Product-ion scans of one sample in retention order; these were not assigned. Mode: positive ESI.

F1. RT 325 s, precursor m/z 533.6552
102.068/21
124.082/19
133.087/100
144.078/52
155.099/15
166.091/28
168.106/14
177.113/76
188.105/14
221.139/19

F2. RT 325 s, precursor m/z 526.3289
102.068/51
124.082/32
133.087/100
144.078/21
146.095/22
155.099/10
166.091/10
177.113/57
221.141/11
481.263/9

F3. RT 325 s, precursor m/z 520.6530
102.069/53
111.073/6
124.081/30
131.071/6
133.087/100
146.093/12
155.099/8
168.111/11
177.114/34
283.175/4

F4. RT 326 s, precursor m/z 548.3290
102.068/22
124.081/16
133.087/100
144.077/52
146.093/12
155.100/11
166.090/26
177.113/75
188.104/17
221.139/24

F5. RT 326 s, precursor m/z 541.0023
102.068/34
124.081/30
133.087/100
144.077/20
146.094/23
155.099/18
166.090/9
177.113/60
221.140/15
481.261/11

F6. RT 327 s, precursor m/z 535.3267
102.068/62
111.072/11
124.081/32
131.070/7
133.086/100
142.092/4
146.093/22
155.099/15
159.100/6
177.112/41

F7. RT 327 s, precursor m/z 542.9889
102.067/33
124.082/24
133.086/100
144.076/17
146.094/22
155.099/13
166.090/9
177.113/48
221.138/9
481.260/8

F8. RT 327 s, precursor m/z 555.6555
102.068/25
124.081/20
133.086/100
144.077/45
146.093/14
155.099/13
166.090/43
177.112/60
188.103/16
221.139/32

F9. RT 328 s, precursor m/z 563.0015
102.067/20
124.080/22
133.086/100
144.076/58
155.098/12
166.090/42
177.112/88
178.114/13
188.102/22
221.138/25

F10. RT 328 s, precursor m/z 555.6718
102.067/34
124.081/27
133.086/100
144.076/27
146.093/25
155.099/13
166.089/12
168.107/9
177.112/63
221.138/17

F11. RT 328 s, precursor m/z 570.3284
133.086/100
138.033/14
144.076/61
166.089/54
177.112/81
188.103/48
210.116/16
221.138/23
232.128/13
233.070/13

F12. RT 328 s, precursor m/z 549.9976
102.067/66
111.074/6
124.081/33
133.086/100
134.089/8
146.094/19
155.099/14
159.101/6
177.112/44
221.139/8

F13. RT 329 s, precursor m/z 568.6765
102.066/19
124.080/12
133.085/100
144.076/75
146.092/12
166.090/42
177.112/86
188.102/27
210.116/16
221.138/21

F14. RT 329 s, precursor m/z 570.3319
102.067/33
124.080/17
133.086/100
144.076/43
146.094/15
155.099/15
166.090/30
177.112/72
188.103/15
221.137/20

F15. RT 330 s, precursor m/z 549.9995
102.067/45
111.073/12
124.080/52
133.086/100
134.088/8
146.095/17
155.099/24
159.099/8
177.111/35
221.136/9

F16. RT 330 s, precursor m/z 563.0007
102.067/42
124.080/35
133.086/100
144.077/6
146.094/24
155.098/16
175.096/7
177.111/46
178.114/8
221.138/7

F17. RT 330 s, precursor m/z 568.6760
102.067/34
124.081/30
133.086/100
144.076/19
146.093/22
155.099/15
166.089/10
168.107/10
177.112/65
221.138/11

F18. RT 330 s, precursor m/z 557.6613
102.066/37
124.083/21
133.086/100
144.074/11
146.092/17
166.088/21
177.111/39
215.126/28
259.149/11
265.167/10

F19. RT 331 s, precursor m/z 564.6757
102.067/65
111.071/6
117.090/6
124.081/46
133.086/100
134.089/8
146.093/15
155.099/13
177.111/40
178.115/6

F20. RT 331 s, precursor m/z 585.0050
102.067/13
124.080/22
133.086/100
144.076/50
146.093/20
166.090/33
175.096/14
177.112/71
188.101/22
221.137/25

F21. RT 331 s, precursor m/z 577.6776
102.067/45
124.080/36
133.086/100
134.089/6
144.076/16
146.093/23
155.098/20
166.090/13
177.112/51
221.138/9

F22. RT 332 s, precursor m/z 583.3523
102.067/42
124.080/34
133.085/100
144.076/27
146.094/33
155.098/21
166.089/9
175.096/11
177.112/70
221.138/16

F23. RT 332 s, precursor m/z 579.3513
102.067/51
111.072/10
115.076/7
124.081/38
133.086/100
134.089/10
146.094/24
155.099/18
177.112/57
221.137/8

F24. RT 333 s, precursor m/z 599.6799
124.080/14
133.085/100
144.076/79
155.098/14
166.090/48
177.112/89
188.103/30
210.114/20
221.138/28
232.128/15

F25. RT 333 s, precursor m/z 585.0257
102.066/30
124.080/31
133.085/100
134.088/14
144.076/23
146.093/20
155.098/17
166.089/14
177.112/58
221.137/13

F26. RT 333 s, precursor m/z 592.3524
102.067/36
124.080/31
133.086/100
144.077/19
146.093/17
155.098/16
166.089/11
177.112/57
188.101/10
221.137/17

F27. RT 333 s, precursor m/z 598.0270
102.067/38
124.080/28
133.086/100
144.076/30
146.094/22
155.098/16
166.089/15
177.112/74
199.125/9
221.139/14

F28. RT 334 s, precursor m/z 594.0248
102.068/52
124.081/33
131.071/6
133.086/100
134.088/6
146.093/24
155.098/24
168.107/6
177.112/41
221.137/8

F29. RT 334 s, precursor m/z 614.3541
124.079/16
133.085/100
144.076/83
146.093/15
166.089/67
177.112/87
188.103/42
210.115/28
221.137/29
232.130/13

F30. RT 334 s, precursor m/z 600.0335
102.067/34
124.081/33
133.086/100
144.076/21
146.093/25
155.098/18
166.088/13
177.111/78
188.102/9
221.137/18

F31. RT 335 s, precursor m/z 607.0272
102.067/29
124.079/20
133.085/100
144.077/34
146.092/18
155.099/16
166.090/28
177.111/74
188.101/17
221.137/14

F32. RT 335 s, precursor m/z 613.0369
102.066/30
124.080/25
133.085/100
144.076/34
146.093/22
155.099/15
166.089/22
168.106/17
177.112/56
221.138/21

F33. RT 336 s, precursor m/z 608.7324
102.073/48
124.087/33
133.093/100
134.098/5
144.083/5
146.101/20
155.107/20
177.121/46
178.124/5
221.148/8

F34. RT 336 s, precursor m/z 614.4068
102.073/22
124.087/27
133.093/100
144.084/25
146.101/23
155.106/20
166.098/21
177.121/52
188.113/9
221.150/14

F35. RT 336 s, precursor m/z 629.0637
124.087/12
133.093/100
144.084/84
155.106/10
166.097/51
177.121/73
188.112/31
210.126/18
221.149/24
232.141/11

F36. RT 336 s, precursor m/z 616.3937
102.073/40
124.087/33
133.093/100
144.084/32
146.102/25
155.107/17
166.097/20
168.116/11
177.121/73
221.150/15

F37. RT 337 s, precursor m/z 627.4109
102.072/17
124.087/16
133.092/100
144.084/43
146.101/14
155.105/15
166.099/26
177.121/73
188.113/16
221.149/24

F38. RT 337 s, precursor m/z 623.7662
102.076/3
124.091/3
133.097/7
177.128/3
394.006/3
456.027/3
478.032/5
540.054/12
558.065/4
622.085/100

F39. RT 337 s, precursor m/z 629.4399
102.077/39
124.091/31
133.097/100
144.089/29
146.106/21
155.113/21
166.104/18
177.128/62
221.157/13
437.268/9

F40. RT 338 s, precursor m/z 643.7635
133.097/100
134.100/13
144.089/81
166.104/62
177.127/61
188.119/42
210.134/26
221.158/32
232.151/14
613.391/12

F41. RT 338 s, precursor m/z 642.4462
124.091/26
133.097/93
144.090/80
146.106/23
155.111/20
166.105/57
177.127/100
188.119/35
221.156/39
232.148/21

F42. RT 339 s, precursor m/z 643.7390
102.070/34
124.084/30
133.090/100
144.080/29
146.097/22
155.103/22
166.095/21
177.117/69
188.108/10
221.144/14

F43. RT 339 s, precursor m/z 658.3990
102.071/25
124.083/31
133.090/95
144.081/100
146.099/29
166.095/89
177.117/99
188.106/45
210.123/44
221.143/42

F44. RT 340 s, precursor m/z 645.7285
102.070/34
124.084/29
133.089/100
144.082/41
146.098/36
155.102/19
166.094/19
177.117/54
188.108/14
393.222/13

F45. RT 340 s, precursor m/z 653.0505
102.066/46
111.069/15
124.078/53
133.084/100
144.074/10
146.092/29
155.096/23
166.087/13
177.109/47
221.133/13

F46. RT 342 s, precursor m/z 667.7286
102.066/58
124.079/54
133.084/100
146.091/37
155.098/39
166.087/22
177.111/60
221.134/16
622.023/92
623.023/23

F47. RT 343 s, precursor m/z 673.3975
102.066/33
124.078/32
133.085/100
144.075/61
146.092/48
155.096/30
166.085/21
177.109/85
188.099/24
221.137/20

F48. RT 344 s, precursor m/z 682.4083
102.068/48
117.090/17
124.080/22
133.086/100
146.093/19
155.100/18
177.111/47
221.142/13
232.129/15
622.026/16

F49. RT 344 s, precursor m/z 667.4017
133.085/11
155.099/5
159.097/9
166.089/5
177.110/7
284.121/6
393.976/6
476.003/5
622.028/100
623.031/21

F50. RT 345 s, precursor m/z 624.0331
393.970/3
455.985/3
475.992/3
477.988/5
540.005/12
558.016/4
622.029/100
624.032/2

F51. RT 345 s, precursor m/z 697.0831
102.067/50
120.084/22
124.079/54
133.085/100
144.075/34
155.098/34
166.088/38
177.112/86
221.137/37
315.158/23

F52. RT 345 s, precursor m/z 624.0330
331.953/2
393.970/3
413.976/2
455.986/2
475.992/3
477.988/4
540.006/11
558.014/4
622.029/100
624.032/2

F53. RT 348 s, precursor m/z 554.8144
124.078/43
133.085/100
134.089/49
144.076/85
146.093/40
147.038/32
155.097/36
166.089/57
177.111/82
251.078/37

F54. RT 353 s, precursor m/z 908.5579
102.055/34
129.102/38
136.075/30
183.076/47
185.127/29
201.087/100
202.087/29
284.121/37
330.125/50
413.165/57

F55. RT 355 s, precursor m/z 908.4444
120.080/37
129.102/41
136.074/39
159.085/30
173.091/36
183.077/47
201.085/100
413.165/48
431.178/37
484.196/38

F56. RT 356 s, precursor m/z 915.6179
120.081/33
129.102/100
143.119/21
159.093/29
166.084/25
172.115/32
183.116/21
212.105/27
217.082/20
217.136/86

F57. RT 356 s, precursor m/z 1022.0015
136.076/27
173.090/32
183.076/69
201.087/100
213.085/32
302.134/28
330.131/48
413.166/54
431.176/56
484.203/87

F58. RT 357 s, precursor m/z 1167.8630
183.076/42
201.086/98
213.086/31
256.128/28
284.122/50
330.128/78
413.167/66
431.175/48
484.200/100
571.233/27

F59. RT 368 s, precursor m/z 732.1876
102.067/41
110.070/26
120.079/34
124.082/62
129.102/23
133.085/100
155.099/27
175.101/21
177.112/46
201.120/23

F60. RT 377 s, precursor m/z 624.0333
393.969/3
455.986/3
475.992/3
477.988/5
540.004/12
558.014/4
622.029/100
624.029/2

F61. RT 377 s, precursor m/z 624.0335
393.972/3
413.976/2
455.987/3
475.993/3
477.988/5
540.005/11
558.015/4
622.029/100
624.031/3

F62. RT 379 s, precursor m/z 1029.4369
110.071/17
120.080/100
159.091/15
201.105/23
217.081/19
229.099/44
272.106/18
341.144/25
376.168/40
489.251/20

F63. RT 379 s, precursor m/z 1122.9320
120.080/100
153.102/28
201.106/37
217.082/27
229.099/65
230.112/26
272.106/29
341.144/45
376.168/63
489.251/39

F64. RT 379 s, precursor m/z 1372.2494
120.080/27
153.102/35
201.105/50
229.099/78
341.146/25
376.168/100
377.167/24
454.229/21
489.249/48
588.319/21

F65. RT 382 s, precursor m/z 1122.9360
120.080/100
129.103/23
153.103/22
201.106/31
217.082/23
229.099/53
341.144/26
376.167/43
377.170/21
489.255/23

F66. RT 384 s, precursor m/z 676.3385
104.052/34
120.080/24
129.102/40
188.070/75
203.120/16
205.096/41
217.083/33
245.095/100
344.162/34
364.148/24

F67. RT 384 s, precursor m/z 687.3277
104.052/61
120.080/47
159.089/41
188.069/58
189.077/56
205.094/84
241.078/38
245.096/100
276.134/46
298.113/42

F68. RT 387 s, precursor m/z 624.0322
393.970/3
413.976/3
455.987/3
475.993/3
477.989/5
540.006/12
558.016/5
622.030/100
624.034/2

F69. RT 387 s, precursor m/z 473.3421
170.992/7
204.993/7
232.945/8
278.018/8
278.061/7
295.198/7
314.947/7
333.845/7
391.466/9
473.344/100

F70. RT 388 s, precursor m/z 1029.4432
120.081/100
129.101/35
186.124/35
191.117/36
201.105/42
217.082/45
229.100/71
341.143/35
376.169/48
454.230/42

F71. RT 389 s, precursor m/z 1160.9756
120.081/39
129.102/100
187.106/44
215.102/57
215.140/28
216.101/27
228.169/34
244.091/26
261.159/32
356.228/52

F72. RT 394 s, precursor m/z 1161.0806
120.081/31
129.102/100
187.106/34
215.102/27
215.139/27
228.171/33
231.170/23
244.092/28
261.159/23
356.228/25

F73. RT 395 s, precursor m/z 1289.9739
120.079/65
129.102/91
187.106/79
215.099/38
215.138/39
228.171/100
233.166/45
261.159/66
357.173/55
372.179/36

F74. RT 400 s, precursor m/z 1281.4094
120.080/47
129.102/100
216.098/40
277.116/37
716.437/46
823.509/30
940.052/29
1047.103/44
1047.599/42
1048.104/32

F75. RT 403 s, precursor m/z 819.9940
110.070/30
120.080/66
129.102/100
130.067/23
136.076/58
157.095/23
159.091/47
213.085/24
226.121/22
312.153/22

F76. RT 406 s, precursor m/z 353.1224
102.996/8
130.012/13
139.019/11
149.026/17
168.000/19
177.006/26
186.011/40
195.017/100
204.022/44
223.049/12

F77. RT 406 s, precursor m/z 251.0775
112.001/10
121.029/25
130.011/21
139.016/11
149.025/100
150.030/9
150.982/9
160.970/11
195.014/37
204.022/14

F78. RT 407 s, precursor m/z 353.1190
121.006/7
130.011/10
139.017/8
149.024/28
167.999/17
177.004/23
186.009/26
195.015/100
204.020/50
223.046/10

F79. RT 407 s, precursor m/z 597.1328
149.026/9
243.053/8
251.023/10
269.037/17
281.052/52
299.064/100
300.070/16
317.074/20
378.984/8
393.054/12

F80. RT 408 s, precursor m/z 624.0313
393.970/2
455.986/2
475.993/3
477.988/5
540.005/11
558.017/4
622.029/100
624.033/2

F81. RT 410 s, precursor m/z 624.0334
393.970/4
413.977/2
455.986/3
475.993/3
477.988/6
540.005/12
558.015/4
622.029/100
624.033/3

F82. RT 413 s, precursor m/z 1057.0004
110.073/49
116.071/42
120.080/100
129.101/58
187.072/32
215.101/38
237.132/40
240.100/32
259.083/46
344.164/33

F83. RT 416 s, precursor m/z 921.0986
104.053/33
120.080/49
129.102/53
130.049/30
136.074/61
147.076/100
159.091/61
245.095/35
246.143/32
344.165/36

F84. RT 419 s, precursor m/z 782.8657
110.071/41
120.080/68
129.101/100
136.075/26
159.090/18
173.127/19
201.123/17
212.101/17
245.091/18
259.106/19

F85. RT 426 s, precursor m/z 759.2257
120.080/71
129.102/100
130.064/18
136.076/43
157.135/22
159.090/74
187.070/20
213.085/20
226.116/26
226.154/24

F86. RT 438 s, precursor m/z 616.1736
131.082/2
344.778/2
401.280/3
499.155/3
556.172/3
557.163/32
558.165/8
559.166/4
614.182/8
616.174/100

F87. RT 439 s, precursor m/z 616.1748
203.062/2
423.815/2
498.149/4
543.148/3
555.166/4
557.160/41
558.167/13
559.161/3
614.180/8
616.175/100

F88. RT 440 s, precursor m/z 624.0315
393.969/3
413.976/2
455.986/3
475.991/3
477.990/5
540.005/11
558.015/3
622.029/100
624.033/2

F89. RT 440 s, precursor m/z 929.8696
110.070/37
120.081/40
129.101/91
130.064/33
136.074/78
159.091/100
183.148/40
185.092/37
211.143/44
226.117/46

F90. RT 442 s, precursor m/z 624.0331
393.970/3
413.976/3
415.972/2
455.985/3
475.993/4
477.987/6
540.005/13
558.015/4
622.029/100
624.032/2

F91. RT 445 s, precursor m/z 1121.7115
120.080/100
129.102/48
136.076/71
183.147/57
204.133/45
314.117/68
315.129/46
326.171/76
428.212/44
794.401/64

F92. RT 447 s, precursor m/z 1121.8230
120.081/94
136.074/100
183.148/74
204.134/92
244.093/63
314.114/75
315.126/97
326.170/97
794.402/60
907.486/72

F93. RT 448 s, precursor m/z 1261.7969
120.079/56
129.101/51
136.075/43
204.134/53
314.117/41
315.127/46
326.169/100
388.256/45
794.400/61
907.489/50

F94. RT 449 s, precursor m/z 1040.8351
120.080/77
159.091/100
183.153/24
233.167/30
244.093/27
245.094/70
344.163/56
347.229/26
542.224/26
707.307/27

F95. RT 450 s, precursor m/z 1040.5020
120.081/65
129.102/41
159.091/100
233.164/28
245.095/60
344.162/46
373.135/35
490.285/47
542.224/27
667.320/38

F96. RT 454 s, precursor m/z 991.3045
120.080/100
136.075/51
173.127/40
284.068/34
302.080/44
313.190/33
320.089/43
415.166/32
484.250/54
644.279/62

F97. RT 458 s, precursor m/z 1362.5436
173.126/22
302.080/60
320.090/40
415.163/47
433.173/40
484.250/100
562.214/36
644.279/37
761.307/27
772.341/23

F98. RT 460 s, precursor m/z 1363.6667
120.080/50
302.081/100
320.092/49
415.164/90
433.173/83
484.249/91
485.250/39
562.208/40
644.281/62
761.309/44

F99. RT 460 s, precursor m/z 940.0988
102.054/39
120.080/100
129.101/79
136.077/61
187.071/60
200.101/44
201.122/40
215.141/41
227.058/42
277.116/49

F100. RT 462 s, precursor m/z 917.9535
110.070/29
120.080/72
129.101/100
136.076/49
159.090/40
173.131/23
204.136/33
217.137/39
244.093/24
273.121/33

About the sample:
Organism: Homo sapiens
Acquired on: maXis
Material: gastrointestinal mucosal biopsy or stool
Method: aqueous extract, maXis
Data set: Human dataset
